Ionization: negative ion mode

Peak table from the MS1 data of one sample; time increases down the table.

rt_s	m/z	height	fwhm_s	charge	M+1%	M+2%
618	418.778	2.1e1	9	-	-	-
618	503.713	1.6e1	7	-	-	-
618	590.603	1.2e1	5	-	-	-
618	134.888	9.1e0	11	-	-	-
619	636.551	5.1e0	8	-	-	-
620	475.797	1.4e1	16	-	-	-
620	679.598	6.3e0	6	-	-	-
621	180.936	1.6e1	15	-	-	-
621	257.824	1.1e1	13	-	-	-
621	112.983	1.1e1	13	-	-	-
621	651.654	9.1e0	10	-	-	-
622	142.888	2.6e1	33	-	-	-
622	529.698	2.2e1	13	-	-	-
622	607.674	9.1e0	7	-	-	-
622	684.597	6.1e0	13	-	-	-
623	366.710	1.8e1	9	-	-	-
623	314.751	1.0e1	11	-	-	-
624	176.853	2.4e1	7	-	-	-
624	299.775	1.7e1	9	-	-	-
624	163.888	1.5e1	11	-	-	-
624	312.781	1.2e1	9	-	-	-
624	184.887	1.2e1	4	-	-	-
624	577.678	8.1e0	10	-	-	-
625	316.864	1.2e1	6	-	-	-
625	721.339	1.1e1	6	-	-	-
626	527.689	1.7e1	11	-	-	-
627	142.893	1.9e1	9	-	-	-
627	187.882	1.6e1	6	-	-	-
627	188.884	1.6e1	9	-	-	-
627	585.598	1.2e1	8	-	-	-
627	295.798	8.1e0	9	-	-	-
627	675.589	8.1e0	7	-	-	-
628	625.617	8.2e0	5	-	-	-
629	342.852	2.1e1	12	-	-	-
629	136.886	8.8e0	8	-	-	-
629	294.795	7.1e0	8	-	-	-
631	201.888	1.5e1	14	-	-	-
631	300.868	1.1e1	11	-	-	-
632	182.928	9.1e0	9	-	-	-
633	305.775	2.6e1	21	-	-	-
633	218.822	2.0e1	7	-	-	-
633	104.927	1.5e1	31	-	-	-
633	937.369	4.6e0	8	-	-	-
634	260.816	2.3e1	10	-	-	-
634	220.820	1.7e1	12	-	-	-
634	258.818	1.7e1	5	-	-	-
634	226.814	7.1e0	9	-	-	-
635	348.831	1.2e1	15	-	-	-
636	538.706	1.2e1	8	-	-	-
636	118.926	8.5e0	10	-	-	-
637	219.819	2.0e1	21	-	-	-
637	492.724	1.9e1	4	-	-	-
637	317.751	1.7e1	12	-	-	-
637	250.934	1.1e1	10	-	-	-
638	332.796	8.1e0	6	-	-	-
639	126.901	1.0e1	12	-	-	-
640	270.861	2.5e1	8	-	-	-
640	243.853	1.7e1	5	-	-	-
640	430.786	1.1e1	9	-	-	-
641	143.894	2.5e1	30	-	-	-
641	418.779	2.2e1	13	-	-	-
641	198.895	1.0e1	7	-	-	-
642	564.687	1.4e1	9	-	-	-
642	542.713	1.2e1	10	-	-	-
642	316.865	1.2e1	11	-	-	-
643	307.774	1.9e1	11	-	-	-
643	309.769	1.7e1	8	-	-	-
643	204.881	1.6e1	23	-	-	-
643	174.891	1.4e1	14	-	-	-
643	318.743	1.3e1	10	-	-	-
643	766.561	1.0e1	16	-	-	-
644	260.810	2.4e1	16	-	-	-
644	530.693	1.1e1	10	-	-	-
644	292.789	9.4e0	10	-	-	-
644	160.928	7.7e0	9	-	-	-
645	340.856	2.6e1	6	-	-	-
645	296.789	1.2e1	7	-	-	-
646	262.814	2.5e1	5	-	-	-
646	118.923	1.3e1	15	-	-	-
646	217.823	1.2e1	12	-	-	-
646	198.892	1.0e1	11	-	-	-
646	643.599	1.0e1	7	-	-	-
647	244.851	2.3e1	12	-	-	-
647	201.889	1.7e1	6	-	-	-
647	239.863	1.1e1	7	-	-	-
648	123.962	9.1e0	9	-	-	-
648	630.579	6.1e0	8	-	-	-
649	256.817	2.0e1	9	-	-	-
649	101.966	2.0e1	38	-	-	-
649	310.774	1.9e1	16	-	-	-
649	124.962	9.1e0	15	-	-	-
651	390.792	1.6e1	5	-	-	-
651	250.854	1.2e1	9	-	-	-
651	296.862	1.0e1	7	-	-	-
652	190.877	2.3e1	7	-	-	-
652	401.794	1.5e1	6	-	-	-
652	174.888	1.4e1	5	-	-	-
652	363.719	1.2e1	5	-	-	-
652	314.740	1.0e1	13	-	-	-
652	206.873	8.1e0	10	-	-	-
